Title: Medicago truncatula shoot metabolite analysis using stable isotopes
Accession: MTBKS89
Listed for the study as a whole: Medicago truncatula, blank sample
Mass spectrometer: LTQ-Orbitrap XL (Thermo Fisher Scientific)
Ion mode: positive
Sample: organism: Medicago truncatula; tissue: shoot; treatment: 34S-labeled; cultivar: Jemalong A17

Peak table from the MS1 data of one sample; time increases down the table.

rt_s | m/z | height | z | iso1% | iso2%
424 | 445.229 | 5.2e5 | - | - | -
424 | 356.118 | 5.1e5 | - | - | -
424 | 133.049 | 4.7e5 | - | - | -
424 | 295.102 | 4.1e5 | - | - | -
424 | 345.079 | 4.0e5 | - | - | -
424 | 148.072 | 3.9e5 | - | - | -
424 | 232.118 | 3.7e5 | - | - | -
424 | 332.562 | 3.5e5 | - | - | -
424 | 271.176 | 3.5e5 | - | - | -
424 | 288.108 | 3.5e5 | - | - | -
424 | 249.072 | 3.4e5 | - | - | -
424 | 177.039 | 3.3e5 | - | - | -
424 | 217.068 | 3.3e5 | - | - | -
424 | 265.092 | 3.3e5 | - | - | -
424 | 219.097 | 3.3e5 | - | - | -
424 | 212.103 | 3.2e5 | - | - | -
424 | 107.070 | 3.2e5 | - | - | -
424 | 361.053 | 3.1e5 | - | - | -
424 | 174.040 | 3.0e5 | - | - | -
424 | 238.092 | 2.8e5 | - | - | -
424 | 279.156 | 2.8e5 | - | - | -
424 | 303.132 | 2.6e5 | - | - | -
424 | 312.130 | 2.5e5 | - | - | -
424 | 282.120 | 2.5e5 | - | - | -
424 | 277.103 | 2.5e5 | - | - | -
424 | 124.039 | 2.5e5 | - | - | -
424 | 351.069 | 2.5e5 | - | - | -
424 | 339.092 | 2.4e5 | - | - | -
424 | 313.113 | 2.4e5 | - | - | -
424 | 607.208 | 2.4e5 | - | - | -
424 | 202.107 | 2.3e5 | - | - | -
424 | 277.065 | 2.3e5 | - | - | -
424 | 303.166 | 2.2e5 | - | - | -
424 | 175.060 | 2.1e5 | - | - | -
424 | 517.187 | 2.0e5 | - | - | -
424 | 105.055 | 2.0e5 | - | - | -
424 | 174.087 | 2.0e5 | - | - | -
424 | 140.082 | 2.0e5 | - | - | -
424 | 267.073 | 1.9e5 | - | - | -
424 | 314.144 | 1.8e5 | - | - | -
424 | 189.076 | 1.8e5 | - | - | -
424 | 210.059 | 1.8e5 | - | - | -
424 | 202.034 | 1.7e5 | - | - | -
424 | 305.087 | 1.7e5 | - | - | -
424 | 325.043 | 1.7e5 | - | - | -
424 | 275.070 | 1.6e5 | - | - | -
424 | 151.096 | 1.6e5 | - | - | -
424 | 165.076 | 1.6e5 | - | - | -
424 | 126.055 | 1.6e5 | - | - | -
424 | 624.235 | 1.6e5 | - | - | -
424 | 158.045 | 1.4e5 | - | - | -
424 | 200.545 | 1.4e5 | - | - | -
424 | 374.166 | 1.3e5 | - | - | -
424 | 276.119 | 1.3e5 | - | - | -
424 | 305.083 | 1.2e5 | - | - | -
424 | 148.108 | 1.2e5 | - | - | -
424 | 187.108 | 1.2e5 | - | - | -
424 | 230.006 | 1.2e5 | - | - | -
424 | 188.626 | 1.1e5 | - | - | -
424 | 162.076 | 1.1e5 | - | - | -
424 | 188.630 | 1.1e5 | - | - | -
424 | 143.081 | 1.1e5 | - | - | -
424 | 188.638 | 1.0e5 | - | - | -
424 | 361.074 | 1.0e5 | - | - | -
424 | 188.622 | 1.0e5 | - | - | -
424 | 188.614 | 9.8e4 | - | - | -
424 | 364.135 | 9.7e4 | - | - | -
424 | 188.634 | 9.5e4 | - | - | -
425 | 182.065 | 4.6e5 | - | - | -
425 | 343.197 | 3.6e5 | - | - | -
425 | 112.087 | 3.6e5 | - | - | -
425 | 308.081 | 3.2e5 | - | - | -
425 | 344.134 | 3.1e5 | - | - | -
425 | 617.151 | 2.8e5 | - | - | -
425 | 128.082 | 2.6e5 | - | - | -
425 | 219.134 | 2.6e5 | - | - | -
425 | 494.187 | 1.9e5 | - | - | -
425 | 284.098 | 1.9e5 | - | - | -
425 | 173.092 | 1.8e5 | - | - | -
425 | 233.077 | 1.6e5 | - | - | -
425 | 667.169 | 1.5e5 | - | - | -
425 | 615.155 | 1.4e5 | - | - | -
425 | 307.079 | 1.4e5 | - | - | -
425 | 214.032 | 1.2e5 | - | - | -
425 | 188.055 | 1.1e5 | - | - | -
425 | 240.071 | 1.1e5 | - | - | -
425 | 128.071 | 1.1e5 | - | - | -
425 | 283.139 | 1.0e5 | - | - | -
425 | 157.097 | 1.0e5 | - | - | -
427 | 440.176 | 4.1e5 | 1 | 14 | -
427 | 386.202 | 2.9e5 | - | - | -
427 | 188.092 | 2.5e5 | - | - | -
427 | 430.192 | 2.2e5 | - | - | -
427 | 328.160 | 1.9e5 | - | - | -
427 | 162.018 | 1.4e5 | - | - | -
427 | 400.181 | 1.4e5 | - | - | -
428 | 416.213 | 6.6e5 | 1 | 19 | -
428 | 342.176 | 2.4e5 | - | - | -
428 | 342.139 | 2.3e5 | - | - | -
428 | 426.197 | 1.1e5 | - | - | -
430 | 237.097 | 5.2e5 | 1 | 11 | -
430 | 195.088 | 4.7e5 | - | - | -
430 | 460.202 | 3.6e5 | 1 | 22 | -
430 | 400.218 | 1.5e5 | - | - | -
430 | 119.083 | 1.2e5 | - | - | -
430 | 152.071 | 1.2e5 | - | - | -
430 | 508.363 | 1.1e5 | - | - | -
430 | 124.526 | 1.0e5 | - | - | -
431 | 275.053 | 4.2e5 | - | - | -
431 | 154.061 | 2.5e5 | - | - | -
431 | 231.097 | 1.4e5 | - | - | -
431 | 235.012 | 1.2e5 | - | - | -
431 | 136.034 | 1.1e5 | - | - | -
431 | 282.155 | 1.0e5 | - | - | -
431 | 118.082 | 9.5e4 | - | - | -
431 | 172.977 | 9.4e4 | - | - | -
433 | 326.144 | 1.8e5 | 1 | 15 | -
433 | 332.069 | 1.6e5 | - | - | -
433 | 211.096 | 1.2e5 | - | - | -
433 | 139.050 | 1.2e5 | - | - | -
434 | 195.087 | 4.5e5 | - | - | -
434 | 163.133 | 3.1e5 | - | - | -
436 | 217.129 | 6.4e5 | - | - | -
437 | 247.129 | 1.8e5 | - | - | -
437 | 301.212 | 1.7e5 | 1 | 18 | -
439 | 315.228 | 1.0e5 | - | - | -
441 | 365.105 | 2.8e5 | 1 | 12 | -
444 | 171.149 | 4.5e5 | - | - | -
444 | 277.068 | 1.2e5 | - | - | -
446 | 202.180 | 2.2e5 | 1 | 13 | -
446 | 316.087 | 1.4e5 | - | - | -
449 | 283.113 | 3.2e5 | 1 | 11 | -
449 | 235.180 | 1.3e5 | - | - | -
449 | 229.154 | 1.1e5 | - | - | -
451 | 288.069 | 1.3e5 | - | - | -
451 | 266.087 | 1.0e5 | - | - | -
455 | 256.139 | 4.2e5 | 1 | 10 | -
455 | 269.123 | 3.5e5 | 1 | 13 | -
455 | 239.112 | 3.4e5 | 1 | 10 | -
455 | 261.094 | 2.8e5 | - | - | -
466 | 133.061 | 6.4e5 | - | - | -
466 | 102.055 | 5.3e5 | - | - | -
468 | 307.079 | 4.6e5 | - | - | -
469 | 152.054 | 4.5e5 | - | - | -
477 | 314.181 | 4.7e5 | 1 | 13 | -
477 | 340.124 | 2.2e5 | - | - | -
477 | 222.061 | 1.2e5 | - | - | -
477 | 218.981 | 1.0e5 | - | - | -
482 | 150.058 | 3.5e5 | 1 | 6 | -
482 | 135.027 | 9.5e4 | - | - | -
495 | 133.061 | 5.6e5 | - | - | -
495 | 263.087 | 2.7e5 | - | - | -
497 | 256.129 | 1.2e5 | - | - | -
499 | 146.092 | 1.6e5 | - | - | -
507 | 195.088 | 5.6e5 | 1 | 10 | -
507 | 134.081 | 1.3e5 | - | - | -
509 | 227.064 | 2.6e5 | 1 | 7 | -
514 | 118.086 | 4.2e5 | - | - | -
520 | 230.990 | 1.2e5 | - | - | -
522 | 210.061 | 3.7e5 | 1 | 7 | -
522 | 145.513 | 1.0e5 | - | - | -
522 | 193.034 | 9.9e4 | - | - | -
524 | 215.016 | 4.2e5 | 1 | 6 | -
531 | 195.087 | 4.6e5 | - | - | -
531 | 388.181 | 1.1e5 | - | - | -
533 | 125.986 | 3.5e5 | - | - | -
533 | 167.013 | 1.7e5 | 1 | 6 | -
533 | 132.003 | 9.9e4 | - | - | -
537 | 158.003 | 1.4e5 | - | - | -
537 | 171.992 | 1.0e5 | - | - | -
548 | 352.339 | 1.8e5 | - | - | -
550 | 162.076 | 1.8e5 | 1 | 9 | -
552 | 195.087 | 4.4e5 | - | - | -
552 | 102.055 | 4.2e5 | - | - | -
554 | 209.102 | 4.6e5 | - | - | -
554 | 153.547 | 3.4e5 | - | - | -
554 | 163.060 | 3.2e5 | - | - | -
556 | 144.541 | 3.4e5 | - | - | -
556 | 113.132 | 1.9e5 | - | - | -
563 | 163.060 | 4.6e5 | - | - | -
563 | 153.547 | 4.4e5 | - | - | -
563 | 133.061 | 4.0e5 | - | - | -
567 | 501.149 | 1.8e5 | - | - | -
569 | 130.097 | 3.0e5 | 1 | 7 | -
569 | 254.160 | 1.3e5 | - | - | -
572 | 439.178 | 3.7e5 | 1 | 20 | -
572 | 332.123 | 2.0e5 | - | - | -
574 | 150.077 | 3.3e5 | 1 | 10 | -
576 | 163.060 | 5.7e5 | - | - | -
576 | 247.058 | 2.1e5 | 1 | 9 | -
578 | 146.092 | 3.3e5 | - | - | -
580 | 195.088 | 4.8e5 | - | - | -
583 | 133.061 | 4.2e5 | - | - | -
583 | 153.127 | 1.5e5 | - | - | -
585 | 179.070 | 9.7e4 | - | - | -
587 | 158.117 | 4.9e5 | - | - | -
587 | 150.058 | 3.1e5 | - | - | -
587 | 330.139 | 2.7e5 | - | - | -
587 | 335.095 | 1.4e5 | - | - | -
589 | 217.129 | 6.2e5 | - | - | -
